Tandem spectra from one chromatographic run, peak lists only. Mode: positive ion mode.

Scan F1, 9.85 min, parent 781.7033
mass_to_charge <- c(59.0624, 184.0757, 223.0468, 475.3303, 480.4179, 482.4046, 506.4485, 507.4306, 508.4319, 510.4602, 521.4465, 577.5233, 578.5257, 579.5102, 579.5457, 580.5367, 598.4794, 722.4824, 746.6240, 746.6545, 764.6697, 781.6951)
h <- c(10, 2, 1, 1, 2, 1, 1, 3, 2, 1, 1, 1, 3, 4, 2, 7, 2, 1, 3, 1, 1, 100)

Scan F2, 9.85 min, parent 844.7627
mass_to_charge <- c(544.4409, 545.4495, 546.4563, 547.4639, 548.4733, 549.4772, 550.4883, 551.4904, 570.4548, 571.4607, 572.4713, 573.4761, 575.4926, 576.4963, 577.5055, 597.4818, 598.4877, 599.4908, 600.5029, 601.5078, 809.6819, 827.6982)
h <- c(18, 32, 39, 61, 61, 70, 37, 36, 24, 34, 23, 29, 14, 16, 17, 10, 43, 62, 9, 14, 15, 100)

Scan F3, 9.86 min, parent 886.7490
mass_to_charge <- c(313.2720, 339.2882, 551.5005, 573.4872, 575.5003, 577.5165, 587.4640, 589.4839, 599.5001, 601.5192, 603.5295, 613.4776, 627.5321, 851.7032, 869.7170, 886.7418)
h <- c(3, 1, 6, 2, 61, 78, 3, 1, 5, 3, 3, 7, 2, 3, 29, 100)

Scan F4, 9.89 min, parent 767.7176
mass_to_charge <- c(239.2346, 465.3943, 466.3975, 467.4088, 468.4118, 493.4240, 494.4271, 495.4378, 496.4420, 521.4531, 522.4585, 523.4702, 524.4748, 549.4847, 550.4894, 551.5023, 552.5046, 577.5175, 578.5203, 606.5470, 750.6597, 765.2248)
h <- c(2, 2, 3, 38, 55, 58, 100, 18, 32, 29, 61, 11, 26, 14, 38, 6, 16, 22, 70, 3, 3, 3)

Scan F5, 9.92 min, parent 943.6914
mass_to_charge <- c(131.0863, 195.0367, 201.1642, 267.2111, 285.2222, 293.2275, 311.2368, 312.2422, 313.2733, 314.2774, 385.2734, 596.4729, 597.4858, 598.4897, 621.4871, 622.4893, 623.5020, 624.5054, 669.4841, 670.4887, 926.7274, 940.7220)
h <- c(3, 4, 6, 5, 5, 3, 6, 4, 19, 9, 3, 4, 51, 86, 3, 7, 55, 100, 12, 34, 40, 6)

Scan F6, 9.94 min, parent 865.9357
mass_to_charge <- c(547.4669, 548.4812, 549.4799, 550.4869, 551.4858, 551.5120, 552.4997, 553.5136, 554.5085, 565.4679, 575.5031, 576.5050, 577.5149, 578.5112, 579.5268, 580.5314, 592.5013, 605.5487, 606.5519, 848.6926, 848.7475, 848.8192)
h <- c(21, 24, 29, 28, 29, 29, 72, 70, 66, 16, 25, 38, 77, 100, 44, 57, 39, 15, 18, 14, 59, 16)

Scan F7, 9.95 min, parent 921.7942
mass_to_charge <- c(573.4866, 574.4872, 575.4931, 576.4929, 597.4873, 598.4876, 599.5003, 600.5026, 601.5112, 602.5135, 622.4951, 623.4999, 624.5057, 625.5121, 626.5184, 647.4955, 648.4933, 649.5079, 650.5130, 886.7292, 904.7406, 918.7949)
h <- c(12, 43, 58, 37, 16, 35, 16, 30, 7, 8, 10, 35, 64, 24, 40, 9, 13, 10, 11, 11, 100, 5)

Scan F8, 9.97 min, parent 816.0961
mass_to_charge <- c(184.0735, 313.2675, 427.0035, 516.5117, 519.4551, 521.4534, 523.4722, 543.4230, 543.4547, 545.4360, 549.4833, 551.5026, 571.4898, 575.5126, 577.5108, 604.0460, 621.0428, 622.0284, 622.0569, 758.5627, 781.6661, 799.6640)
h <- c(55, 9, 8, 16, 9, 17, 18, 23, 18, 16, 28, 53, 9, 18, 100, 14, 8, 11, 13, 13, 14, 13)

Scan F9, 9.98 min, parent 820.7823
mass_to_charge <- c(519.4368, 520.4413, 521.4485, 522.4575, 523.4616, 524.4739, 525.4756, 545.4533, 546.4580, 547.4620, 548.4730, 549.4768, 551.4915, 573.4866, 574.4883, 575.4929, 576.5045, 577.5071, 602.5203, 603.5223, 785.6876, 803.6978)
h <- c(14, 41, 70, 98, 100, 25, 25, 19, 63, 84, 50, 57, 11, 14, 54, 79, 34, 47, 30, 44, 11, 44)

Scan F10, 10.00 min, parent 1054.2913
mass_to_charge <- c(184.0734, 185.0692, 195.0374, 207.0400, 221.0831, 221.0943, 253.0912, 281.0557, 295.1011, 299.0551, 341.0335, 355.0706, 369.1266, 429.0842, 503.0965, 503.1135, 849.7008, 1035.9500, 1036.9860, 1037.2869, 1052.4270, 1054.2853)
h <- c(12, 2, 2, 3, 2, 2, 8, 6, 2, 2, 2, 13, 2, 9, 3, 5, 2, 4, 2, 4, 2, 100)

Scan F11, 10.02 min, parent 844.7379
mass_to_charge <- c(243.2107, 245.2263, 261.2214, 263.2368, 285.2426, 311.2584, 317.2479, 337.2733, 339.2895, 521.4541, 545.4520, 547.4668, 549.4828, 571.4673, 573.4821, 575.4988, 599.4974, 601.5131, 809.6975, 827.7044, 842.0292, 844.7296)
h <- c(5, 4, 17, 12, 7, 5, 5, 6, 5, 11, 62, 100, 75, 62, 76, 34, 97, 36, 24, 79, 8, 67)

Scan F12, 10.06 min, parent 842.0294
mass_to_charge <- c(507.4403, 521.4421, 521.4650, 523.4712, 524.4692, 535.4571, 544.5370, 547.4725, 549.4872, 551.5059, 552.4988, 553.5094, 561.5118, 567.5099, 575.4905, 578.5050, 601.4998, 742.9940, 784.5518, 824.6837, 824.7634, 825.6978)
h <- c(30, 26, 60, 53, 48, 34, 32, 76, 35, 70, 37, 95, 32, 50, 100, 37, 26, 47, 28, 51, 44, 51)

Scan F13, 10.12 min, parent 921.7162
mass_to_charge <- c(293.2266, 311.2382, 312.2413, 313.2732, 574.4868, 575.4991, 576.5021, 600.5051, 601.5164, 602.5200, 621.4852, 622.4894, 623.5001, 624.5041, 626.5190, 647.5005, 648.5038, 649.5167, 650.5198, 886.7318, 904.7420, 918.8104)
h <- c(7, 14, 8, 7, 7, 85, 100, 8, 10, 18, 8, 16, 23, 41, 6, 25, 49, 6, 13, 6, 53, 8)

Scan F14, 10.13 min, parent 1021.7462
mass_to_charge <- c(116.9686, 195.0362, 217.0168, 574.4764, 576.5010, 597.4639, 674.5020, 675.5359, 676.5292, 676.5655, 698.5147, 700.5640, 826.6920, 827.6786, 827.7081, 863.6879, 863.7169, 875.7040, 939.7380, 962.7271, 1004.7658, 1021.7374)
h <- c(5, 100, 2, 2, 2, 1, 2, 2, 4, 2, 3, 1, 16, 9, 26, 2, 1, 3, 6, 1, 3, 88)

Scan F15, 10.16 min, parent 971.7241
mass_to_charge <- c(195.0363, 311.2390, 313.2720, 339.2901, 340.2938, 341.3051, 623.5022, 624.5035, 625.5175, 626.5210, 649.5163, 650.5198, 651.5378, 652.5333, 670.4943, 671.5011, 672.5092, 697.5123, 698.5220, 901.7267, 954.7590, 968.6582)
h <- c(37, 5, 5, 8, 5, 3, 18, 33, 56, 100, 18, 36, 9, 22, 5, 5, 12, 6, 16, 5, 41, 6)

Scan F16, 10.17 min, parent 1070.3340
mass_to_charge <- c(195.0347, 207.0288, 221.0854, 222.0814, 281.0555, 282.0559, 295.1079, 296.1091, 297.1036, 369.1216, 430.3806, 443.1452, 547.4783, 875.7002, 875.7387, 876.7162, 876.7631, 975.7253, 975.7578, 1026.6990, 1053.3094, 1070.3500)
h <- c(2, 2, 5, 3, 3, 1, 5, 4, 3, 7, 1, 2, 2, 15, 3, 40, 1, 1, 1, 5, 2, 100)

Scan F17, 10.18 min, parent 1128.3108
mass_to_charge <- c(207.0324, 221.0868, 239.0009, 266.9992, 281.0508, 295.1020, 326.9638, 341.0155, 355.0726, 369.1211, 400.9905, 415.0444, 429.0874, 503.0922, 503.1143, 577.1275, 761.4615, 852.7042, 934.6932, 1068.7523, 1111.2803, 1128.3108)
h <- c(1, 3, 1, 1, 3, 2, 1, 3, 11, 2, 1, 1, 11, 2, 3, 1, 1, 2, 1, 1, 1, 100)

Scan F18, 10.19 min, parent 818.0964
mass_to_charge <- c(184.0714, 184.0861, 252.2653, 313.2719, 518.5255, 518.5476, 519.4224, 519.4370, 521.4399, 521.4637, 523.4702, 545.4459, 545.4656, 547.4550, 551.4877, 551.5081, 573.4887, 577.5635, 579.5273, 601.5314, 759.5724, 800.7822)
h <- c(35, 18, 32, 14, 34, 53, 12, 95, 40, 25, 12, 70, 37, 25, 16, 37, 26, 20, 13, 20, 7, 100)

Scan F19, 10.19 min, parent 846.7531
mass_to_charge <- c(211.2067, 237.2217, 245.2264, 263.2370, 265.2528, 285.2430, 313.2737, 319.2634, 337.2736, 339.2893, 547.4664, 549.4822, 551.0211, 573.4820, 575.4970, 577.5131, 601.5127, 603.5280, 811.7137, 829.7215, 844.0400, 846.7446)
h <- c(3, 5, 4, 14, 5, 4, 4, 3, 3, 4, 89, 100, 5, 79, 83, 9, 84, 19, 10, 46, 8, 48)

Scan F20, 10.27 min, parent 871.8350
mass_to_charge <- c(313.2729, 523.4695, 524.4733, 549.4819, 550.4861, 551.4995, 552.5049, 572.4720, 573.4816, 574.4838, 575.5003, 576.5045, 577.5134, 597.4864, 598.4854, 599.5013, 600.5082, 601.5134, 604.5368, 626.5228, 854.7260, 855.7379)
h <- c(11, 13, 18, 9, 10, 44, 78, 7, 41, 15, 100, 15, 23, 22, 59, 74, 13, 20, 13, 7, 44, 26)

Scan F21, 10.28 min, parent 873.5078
mass_to_charge <- c(261.2213, 263.2365, 264.2400, 313.2729, 337.2733, 339.2895, 550.4879, 573.4834, 574.4866, 575.4969, 576.5002, 577.5143, 578.5173, 599.4980, 600.5014, 601.5164, 602.5171, 604.5357, 838.7307, 855.7388, 856.7384, 870.9712)
h <- c(9, 10, 5, 7, 5, 4, 6, 55, 58, 100, 89, 43, 47, 86, 86, 34, 44, 5, 18, 11, 82, 8)

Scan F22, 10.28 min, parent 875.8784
mass_to_charge <- c(261.2216, 262.2238, 263.2343, 264.2390, 573.4802, 574.4902, 575.4955, 576.5021, 577.5082, 578.5126, 579.5229, 580.5270, 599.5014, 600.5046, 601.5090, 602.5128, 603.5239, 604.5287, 840.7429, 857.7450, 858.7506, 872.9686)
h <- c(3, 3, 5, 4, 7, 23, 54, 83, 100, 91, 29, 21, 10, 43, 82, 78, 20, 18, 11, 3, 75, 6)

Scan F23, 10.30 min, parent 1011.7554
mass_to_charge <- c(116.9687, 134.9788, 156.1373, 195.0357, 632.6368, 877.7177, 877.7435, 894.8312, 904.7213, 904.7682, 928.7585, 929.6870, 929.7404, 929.8304, 953.7075, 953.7364, 1011.7547)
h <- c(5, 2, 1, 100, 1, 3, 1, 3, 1, 2, 1, 2, 16, 1, 1, 1, 100)

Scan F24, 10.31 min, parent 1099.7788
mass_to_charge <- c(116.9685, 195.0363, 904.7300, 904.7675, 905.7469, 1099.7826)
h <- c(5, 100, 2, 2, 18, 89)

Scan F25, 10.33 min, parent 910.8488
mass_to_charge <- c(201.1646, 281.2260, 287.2377, 299.2376, 313.2712, 339.2908, 563.5015, 577.5182, 589.5186, 591.5339, 601.5153, 611.5027, 612.6078, 613.5163, 623.5008, 625.5160, 637.5175, 651.5336, 875.7422, 892.8465, 893.7573, 907.8562)
h <- c(5, 6, 5, 9, 10, 12, 22, 100, 59, 36, 6, 60, 5, 12, 21, 18, 60, 10, 6, 26, 67, 5)

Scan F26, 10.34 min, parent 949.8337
mass_to_charge <- c(265.2532, 293.2262, 311.2377, 339.2896, 340.2932, 576.5023, 601.5176, 602.5223, 603.5331, 604.5363, 626.5208, 627.5313, 628.5358, 630.5524, 649.5185, 650.5209, 651.5331, 652.5378, 676.5338, 914.7590, 932.7753, 946.7545)
h <- c(4, 4, 8, 9, 5, 6, 17, 27, 72, 100, 7, 5, 9, 4, 31, 62, 5, 10, 8, 5, 45, 6)

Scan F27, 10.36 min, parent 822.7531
mass_to_charge <- c(211.2057, 239.2369, 265.2524, 285.2426, 313.2735, 521.4540, 521.8001, 523.4665, 524.9678, 547.7298, 549.4817, 550.4711, 550.8205, 551.0207, 551.3767, 551.4991, 577.5125, 579.5233, 605.5475, 805.7232, 820.1148, 822.7441)
h <- c(5, 6, 6, 2, 4, 10, 2, 97, 3, 3, 100, 3, 2, 9, 2, 43, 98, 3, 3, 10, 5, 39)

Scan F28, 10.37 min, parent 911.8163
mass_to_charge <- c(563.4977, 564.5027, 565.5192, 566.5190, 577.5147, 578.5200, 589.5165, 590.5208, 591.5298, 592.5337, 611.5013, 612.5014, 614.5231, 623.4993, 624.5046, 626.5184, 637.5171, 638.5200, 829.7136, 893.8408, 894.7538, 903.7366)
h <- c(27, 41, 33, 57, 32, 52, 26, 51, 43, 87, 20, 53, 9, 20, 39, 12, 20, 55, 11, 40, 100, 13)

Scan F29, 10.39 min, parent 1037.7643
mass_to_charge <- c(116.9683, 157.1251, 195.0355, 550.4927, 827.7090, 849.7491, 849.7759, 853.7177, 854.0785, 854.7138, 879.7302, 879.7751, 880.0261, 903.7589, 930.7187, 930.7440, 955.7470, 955.7697, 955.7974, 993.7009, 1004.7994, 1037.7634)
h <- c(9, 2, 100, 2, 2, 3, 2, 12, 3, 3, 22, 5, 3, 6, 2, 4, 4, 13, 2, 6, 4, 85)

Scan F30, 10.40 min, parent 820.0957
mass_to_charge <- c(95.0851, 135.1397, 149.1329, 243.2190, 265.2419, 273.2426, 287.2676, 369.3249, 369.3499, 521.4423, 521.4670, 522.4410, 523.4725, 547.4672, 549.4883, 551.5007, 575.4595, 575.4884, 575.5054, 575.5303, 577.5098, 802.8052)
h <- c(3, 3, 12, 4, 9, 9, 14, 5, 76, 25, 12, 16, 31, 100, 27, 10, 3, 24, 54, 8, 28, 23)

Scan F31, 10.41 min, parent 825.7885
mass_to_charge <- c(522.4586, 523.4697, 524.4744, 525.4775, 526.4775, 549.4884, 550.4867, 551.4932, 552.4979, 553.5098, 554.5068, 577.5179, 578.5206, 579.5242, 580.5267, 808.7243, 808.7596, 823.1078)
h <- c(2, 15, 52, 76, 54, 10, 54, 100, 96, 22, 19, 5, 31, 59, 63, 4, 2, 4)

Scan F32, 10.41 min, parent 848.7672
mass_to_charge <- c(237.2216, 239.2371, 263.2373, 265.2524, 313.2737, 339.2890, 547.4695, 547.7252, 549.4813, 551.0193, 551.4971, 573.6625, 575.4969, 576.5102, 576.8672, 577.0717, 577.5112, 603.5283, 813.7273, 831.7383, 846.0455, 848.7580)
h <- c(4, 6, 6, 7, 7, 3, 10, 2, 95, 4, 71, 3, 100, 3, 2, 9, 66, 63, 4, 19, 7, 45)

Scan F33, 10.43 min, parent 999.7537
mass_to_charge <- c(100.1135, 116.9696, 195.0370, 575.4971, 577.5221, 601.5131, 651.5315, 652.5129, 652.5438, 653.5294, 654.5425, 654.5679, 698.5071, 853.7145, 879.7096, 879.7477, 879.7722, 939.7473, 982.6825, 982.7644, 982.8082, 999.7404)
h <- c(5, 7, 100, 4, 10, 7, 4, 4, 8, 3, 8, 4, 3, 4, 8, 7, 4, 16, 6, 3, 5, 54)

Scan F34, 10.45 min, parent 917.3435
mass_to_charge <- c(59.0635, 610.9069, 611.8779, 612.8826, 613.8899, 614.8923, 914.3973, 917.3403)
h <- c(1, 2, 14, 100, 72, 9, 2, 87)

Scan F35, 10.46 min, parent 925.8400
mass_to_charge <- c(203.1801, 287.2375, 313.2578, 339.2897, 577.5177, 578.5215, 602.5204, 603.5331, 604.5366, 605.5479, 606.5519, 623.5012, 624.5051, 625.5173, 626.5211, 627.5334, 628.5365, 651.5328, 652.5365, 890.7644, 908.7753, 922.8300)
h <- c(8, 11, 10, 11, 35, 54, 8, 60, 100, 11, 19, 12, 25, 37, 72, 10, 21, 21, 47, 7, 75, 8)

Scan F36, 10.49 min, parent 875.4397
mass_to_charge <- c(239.2381, 263.2384, 264.2415, 265.2540, 313.2751, 339.2898, 552.5049, 573.4872, 574.4904, 575.4999, 576.5034, 577.5148, 578.5182, 580.5320, 601.5152, 602.5190, 603.5347, 604.5349, 840.7497, 857.7560, 858.7586, 872.9778)
h <- c(3, 8, 3, 5, 5, 4, 3, 4, 5, 96, 74, 91, 70, 3, 100, 82, 14, 18, 6, 7, 32, 5)

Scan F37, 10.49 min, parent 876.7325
mass_to_charge <- c(263.2377, 264.2415, 265.2513, 313.2744, 314.2775, 339.2881, 340.2924, 552.5045, 574.4875, 575.5015, 576.5038, 577.5081, 578.5189, 579.5219, 601.5175, 602.5198, 603.5222, 604.5374, 605.5389, 841.7533, 859.7629, 873.9792)
h <- c(5, 4, 4, 3, 3, 3, 3, 3, 4, 44, 91, 100, 86, 84, 39, 97, 99, 14, 16, 8, 39, 7)

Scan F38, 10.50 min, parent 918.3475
mass_to_charge <- c(611.9022, 612.8845, 613.8885, 614.8969, 615.8931, 915.4047, 918.3460)
h <- c(3, 22, 100, 22, 2, 2, 71)

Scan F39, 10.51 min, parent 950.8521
mass_to_charge <- c(265.2524, 295.2420, 313.2555, 339.2865, 341.3053, 575.5013, 577.5181, 601.5187, 603.5343, 605.5468, 623.5052, 625.5152, 627.5339, 629.5508, 631.5640, 649.5181, 651.5334, 653.5517, 677.5497, 915.7781, 933.7894, 947.7659)
h <- c(4, 4, 11, 12, 3, 3, 44, 4, 100, 6, 3, 6, 11, 27, 10, 23, 66, 18, 28, 5, 58, 5)

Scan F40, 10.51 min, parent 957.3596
mass_to_charge <- c(55.0579, 59.0632, 83.0878, 100.1134, 101.1164, 576.5158, 603.5338, 657.5374, 672.4951, 673.5093, 674.4965, 674.5403, 700.5628, 939.7989, 940.7939, 954.2864, 954.8084, 957.3622)
h <- c(1, 6, 1, 23, 2, 3, 2, 1, 1, 1, 1, 1, 1, 1, 4, 1, 2, 100)

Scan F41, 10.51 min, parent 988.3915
mass_to_charge <- c(88.0766, 195.0378, 577.5153, 612.8677, 612.8915, 643.5485, 667.5710, 867.7395, 881.7624, 882.8734, 905.7512, 906.7601, 906.8306, 929.7084, 957.7534, 970.9100, 971.8184, 988.3932)
h <- c(5, 3, 1, 1, 1, 2, 1, 1, 1, 1, 19, 48, 1, 1, 1, 1, 1, 100)

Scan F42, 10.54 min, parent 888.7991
mass_to_charge <- c(251.2365, 263.2372, 265.2523, 327.2895, 339.2893, 563.5007, 565.5156, 575.5008, 577.5165, 587.5011, 587.6314, 589.5136, 591.5282, 601.5137, 603.5294, 615.5318, 617.5471, 629.5468, 853.7604, 871.7691, 885.9474, 888.7912)
h <- c(2, 5, 5, 3, 6, 5, 2, 18, 6, 5, 2, 100, 70, 73, 66, 25, 6, 4, 5, 30, 5, 69)

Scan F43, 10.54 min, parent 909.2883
mass_to_charge <- c(278.2910, 577.5120, 578.5321, 579.5272, 603.5125, 603.5454, 605.8343, 606.8243, 606.8506, 607.8624, 608.8615, 609.8524, 610.8599, 612.8907, 625.4965, 627.5278, 627.5561, 891.7568, 891.7864, 906.8017, 906.8959, 909.2965)
h <- c(4, 8, 4, 5, 7, 6, 7, 3, 6, 14, 7, 6, 7, 4, 5, 4, 4, 4, 5, 7, 4, 100)

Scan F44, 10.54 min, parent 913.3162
mass_to_charge <- c(264.2688, 287.2368, 565.5182, 566.5208, 591.5308, 592.5361, 608.8557, 609.8644, 610.8672, 611.8731, 612.8803, 613.5143, 614.5170, 614.6128, 625.5186, 626.5176, 639.5315, 894.8580, 895.7773, 895.8591, 896.7775, 913.3165)
h <- c(7, 8, 7, 4, 60, 42, 20, 24, 21, 15, 8, 12, 8, 6, 15, 13, 7, 23, 8, 19, 14, 100)

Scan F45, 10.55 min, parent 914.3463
mass_to_charge <- c(589.5151, 591.5293, 592.5298, 593.5401, 601.5153, 609.8612, 610.8710, 611.8756, 612.8833, 613.5117, 613.8863, 614.5204, 615.5300, 617.5469, 626.5238, 627.5333, 629.5424, 634.6469, 895.8564, 896.7676, 896.8825, 897.7866)
h <- c(20, 41, 71, 34, 54, 91, 100, 80, 50, 11, 16, 14, 95, 69, 18, 28, 11, 10, 30, 14, 20, 42)

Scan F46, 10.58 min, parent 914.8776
mass_to_charge <- c(265.2539, 289.2516, 339.2874, 577.5162, 587.5038, 589.5106, 591.5304, 593.5389, 599.5020, 601.5154, 603.5309, 613.5121, 615.5330, 617.5488, 619.5661, 627.5341, 629.5472, 634.6458, 641.5487, 879.7751, 896.8684, 897.7858)
h <- c(2, 2, 2, 3, 4, 18, 24, 2, 4, 55, 15, 3, 100, 62, 3, 34, 14, 4, 8, 4, 5, 35)

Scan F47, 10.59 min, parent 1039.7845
mass_to_charge <- c(195.0349, 577.5120, 577.5210, 578.5268, 603.5295, 604.5589, 631.5642, 631.5908, 851.7735, 855.7246, 857.7172, 877.7773, 877.8022, 878.8721, 881.7596, 881.8079, 956.8093, 957.7744, 957.8202, 986.6808, 986.7576, 1004.7414)
h <- c(46, 3, 4, 5, 3, 2, 6, 2, 4, 5, 6, 3, 21, 3, 100, 3, 3, 19, 8, 3, 14, 8)

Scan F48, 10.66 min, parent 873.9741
mass_to_charge <- c(573.4711, 574.4883, 574.5948, 575.4785, 575.5099, 576.5045, 577.5176, 578.5152, 599.4957, 600.5017, 600.5428, 601.4935, 601.5212, 602.5180, 602.5463, 603.5101, 838.7239, 856.7000, 856.7366, 856.7661, 856.8383, 870.9498)
h <- c(9, 42, 10, 14, 42, 100, 32, 24, 35, 67, 5, 10, 10, 20, 6, 8, 11, 5, 32, 8, 6, 5)

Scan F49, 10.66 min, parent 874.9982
mass_to_charge <- c(239.2360, 245.2245, 263.2368, 265.2527, 313.2703, 339.2897, 551.5037, 573.4830, 575.5010, 576.5073, 577.5162, 600.5110, 601.5162, 603.5284, 839.7457, 857.7535, 871.9935)
h <- c(1, 1, 4, 2, 2, 1, 1, 2, 100, 2, 88, 1, 99, 15, 2, 14, 1)

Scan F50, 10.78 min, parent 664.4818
mass_to_charge <- c(127.1504, 135.1146, 149.1281, 161.1308, 193.1919, 201.1662, 233.2263, 243.2044, 367.3273, 367.3571, 369.3490, 439.2000, 496.2804, 552.3096, 552.3306, 552.3467, 608.4092, 629.5186, 646.5695, 646.6412, 647.5352)
h <- c(1, 3, 2, 2, 1, 2, 2, 2, 2, 2, 100, 5, 2, 2, 4, 3, 3, 6, 3, 1, 11)

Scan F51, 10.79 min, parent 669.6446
mass_to_charge <- c(135.1169, 136.1200, 147.1172, 148.1193, 149.1304, 161.1322, 162.1355, 163.1455, 175.1480, 176.1512, 204.1813, 216.1836, 217.1883, 243.2089, 244.2174, 259.2406, 260.2490, 369.3503, 370.3542, 371.3580, 372.3615, 652.5970)
h <- c(2, 1, 2, 3, 2, 3, 2, 1, 1, 2, 1, 2, 2, 1, 2, 2, 2, 24, 79, 100, 47, 2)

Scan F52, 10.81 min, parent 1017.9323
mass_to_charge <- c(161.1346, 243.2102, 259.2425, 369.3515, 577.5194, 589.5052, 591.5344, 593.5470, 603.5023, 603.5322, 603.5552, 617.5636, 718.6313, 737.6896, 859.7961, 883.7701, 883.7848, 910.7584, 935.7894, 957.7184, 957.7625, 1017.9279)
h <- c(1, 1, 1, 47, 5, 1, 11, 3, 2, 5, 1, 3, 1, 1, 1, 2, 2, 1, 5, 4, 3, 100)

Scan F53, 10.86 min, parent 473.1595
mass_to_charge <- c(116.9693, 134.9766, 195.0359, 237.0827, 279.0946, 473.1569)
h <- c(12, 3, 73, 100, 10, 12)

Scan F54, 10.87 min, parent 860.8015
mass_to_charge <- c(537.5203, 551.5020, 559.4989, 559.5350, 561.5173, 563.5333, 565.5146, 565.5463, 573.4927, 575.5018, 577.5164, 578.5202, 587.5365, 589.5159, 589.5482, 601.5134, 603.5206, 603.5428, 617.5845, 825.7363, 843.7805, 858.0187)
h <- c(14, 8, 7, 3, 64, 100, 4, 31, 13, 24, 20, 4, 93, 5, 19, 23, 6, 16, 4, 3, 47, 4)

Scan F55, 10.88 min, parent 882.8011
mass_to_charge <- c(265.2512, 551.5020, 552.5043, 553.5059, 577.5125, 578.5237, 579.5235, 580.5287, 581.5333, 582.5382, 583.5419, 605.5410, 606.5476, 607.5509, 608.5569, 609.5610, 865.7846, 878.8162, 879.9917)
h <- c(3, 9, 14, 13, 17, 24, 82, 90, 100, 68, 49, 17, 22, 67, 100, 81, 3, 3, 4)

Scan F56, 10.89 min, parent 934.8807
mass_to_charge <- c(59.0635, 100.1144, 577.5046, 603.5363, 604.5354, 605.5391, 606.5450, 607.5480, 631.5510, 632.5662, 633.5725, 634.5718, 635.5804, 636.5989, 637.5950, 649.5169, 650.5082, 651.5273, 660.5833, 917.8363, 931.8448, 931.9038)
h <- c(5, 4, 5, 16, 45, 53, 21, 23, 5, 20, 47, 100, 86, 5, 7, 26, 4, 4, 4, 17, 4, 6)

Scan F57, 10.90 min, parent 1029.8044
mass_to_charge <- c(116.9703, 195.0347, 196.0404, 603.5284, 605.5747, 607.5594, 659.6060, 679.5870, 681.5704, 835.5989, 883.7747, 884.7613, 909.7515, 909.7834, 935.8096, 969.7911, 969.8160, 987.8012, 997.7041, 1012.7302, 1012.8047, 1029.7924)
h <- c(2, 54, 2, 4, 4, 4, 4, 3, 3, 10, 8, 7, 4, 3, 3, 12, 8, 2, 2, 9, 6, 100)

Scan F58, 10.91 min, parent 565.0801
mass_to_charge <- c(116.9684, 195.0369, 268.9498, 294.9998, 310.9952, 329.0060, 353.0424, 371.0543, 565.0826)
h <- c(3, 29, 3, 1, 5, 14, 4, 100, 8)

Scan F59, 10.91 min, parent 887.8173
mass_to_charge <- c(537.5134, 538.5267, 564.5367, 587.5307, 588.5348, 589.5539, 590.5551, 592.5560, 602.5159, 603.5338, 604.5310, 605.5193, 605.5522, 607.5574, 613.5536, 614.5565, 616.5897, 629.5414, 630.5577, 869.7866, 870.7485, 870.8178)
h <- c(9, 9, 24, 9, 35, 12, 26, 11, 15, 100, 26, 8, 89, 16, 12, 15, 11, 13, 11, 10, 13, 32)

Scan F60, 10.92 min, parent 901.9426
mass_to_charge <- c(576.5099, 577.5234, 578.5254, 579.5330, 580.5392, 591.5283, 593.5469, 599.5009, 600.5054, 601.5112, 602.5195, 602.6241, 603.5329, 604.5360, 605.5464, 606.5466, 619.5558, 627.5294, 628.5392, 866.7713, 884.7769, 884.8826)
h <- c(3, 8, 12, 4, 4, 9, 10, 3, 9, 53, 100, 17, 32, 56, 10, 2, 4, 5, 12, 3, 23, 4)

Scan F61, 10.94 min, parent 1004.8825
mass_to_charge <- c(100.1157, 577.5077, 603.5307, 605.5602, 623.5054, 659.5635, 659.5931, 677.5492, 677.5657, 683.5929, 685.6091, 705.6104, 731.5792, 762.7324, 810.5985, 810.6331, 969.8383, 986.8245, 987.8112, 987.8445, 1002.5412, 1004.8872)
h <- c(2, 3, 8, 9, 3, 4, 9, 3, 4, 2, 2, 5, 2, 4, 20, 2, 4, 8, 2, 5, 2, 100)

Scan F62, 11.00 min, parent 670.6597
mass_to_charge <- c(135.1167, 147.1174, 148.1217, 149.1317, 161.1331, 162.1365, 175.1479, 176.1523, 234.2320, 243.2086, 244.2133, 245.2190, 258.2307, 259.2386, 260.2441, 288.2779, 369.3503, 370.3540, 371.3576)
h <- c(1, 2, 1, 1, 3, 2, 1, 1, 1, 1, 2, 1, 1, 1, 1, 1, 41, 100, 72)

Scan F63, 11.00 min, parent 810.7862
mass_to_charge <- c(184.0725, 321.2110, 369.3531, 370.3563, 381.2245, 382.2330, 509.4847, 523.4664, 535.8108, 537.5198, 551.5003, 565.5498, 749.5647, 750.5731, 768.6129, 793.7710, 810.7766)
h <- c(15, 3, 6, 8, 3, 3, 1, 2, 1, 100, 13, 5, 2, 33, 2, 8, 21)

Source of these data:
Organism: Homo sapiens
Clinical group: bipolar disorder (type I)
Material: fasted plasma
Method: positive mode QTOF
Title: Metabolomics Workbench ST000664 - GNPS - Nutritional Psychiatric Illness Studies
